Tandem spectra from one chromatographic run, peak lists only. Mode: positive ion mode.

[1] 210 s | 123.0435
+++ (50-100%)	105.0335 / 123.0402
++ (10-50%)	105.0033

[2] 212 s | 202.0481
+++ (50-100%)	202.0489
++ (10-50%)	109.0940 / 113.0944 / 139.1123 / 154.9433 / 161.0946 / 173.1171 / 184.1310 / 187.1416
+ (0-10%)	188.0774

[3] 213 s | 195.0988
+++ (50-100%)	195.0964
++ (10-50%)	105.0227 / 177.1121
+ (0-10%)	135.1127 / 149.1361 / 164.1471 / 179.0990

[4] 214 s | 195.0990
+++ (50-100%)	195.0978
++ (10-50%)	149.0709 / 158.1027 / 179.0591

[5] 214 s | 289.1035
+++ (50-100%)	289.0992
++ (10-50%)	231.0636
+ (0-10%)	126.0619 / 131.0855 / 137.0239 / 235.1472 / 248.1203 / 264.0628 / 271.1404 / 287.1031

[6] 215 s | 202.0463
+++ (50-100%)	202.0450
++ (10-50%)	105.0315 / 163.0659

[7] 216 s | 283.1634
+++ (50-100%)	107.0491 / 283.1594
++ (10-50%)	189.1277 / 265.2402
+ (0-10%)	97.0632 / 108.0558 / 147.0867 / 199.1642 / 247.2307 / 281.1315

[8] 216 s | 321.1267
+++ (50-100%)	321.1232
++ (10-50%)	123.0415 / 137.8839 / 164.0610 / 181.0663 / 265.9709 / 279.2359 / 281.2057 / 300.0285 / 317.0912

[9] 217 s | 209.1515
+++ (50-100%)	149.0585
++ (10-50%)	95.0383 / 105.0338 / 125.1036 / 127.1099 / 191.1418 / 209.1517
+ (0-10%)	105.0703 / 133.1043 / 151.1171

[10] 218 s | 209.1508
+++ (50-100%)	149.0565
++ (10-50%)	105.0324 / 125.0893 / 148.9923 / 191.1460 / 209.1487
+ (0-10%)	91.0569 / 93.0348 / 93.0726 / 145.1032

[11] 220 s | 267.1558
+++ (50-100%)	267.1529
++ (10-50%)	265.1353
+ (0-10%)	105.0345 / 135.1187 / 161.0523 / 191.0755 / 207.1048 / 207.1369 / 225.1132 / 249.1207

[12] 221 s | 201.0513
+++ (50-100%)	95.0882 / 177.9807
++ (10-50%)	173.1995

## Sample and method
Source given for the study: environmental samples
Acquired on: maXis
Study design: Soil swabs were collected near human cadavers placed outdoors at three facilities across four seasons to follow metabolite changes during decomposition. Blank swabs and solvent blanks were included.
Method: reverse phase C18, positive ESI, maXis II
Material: soil swab near human cadaver
Setting: temperate forest facility
Treatment: cadaver decomposition
Title: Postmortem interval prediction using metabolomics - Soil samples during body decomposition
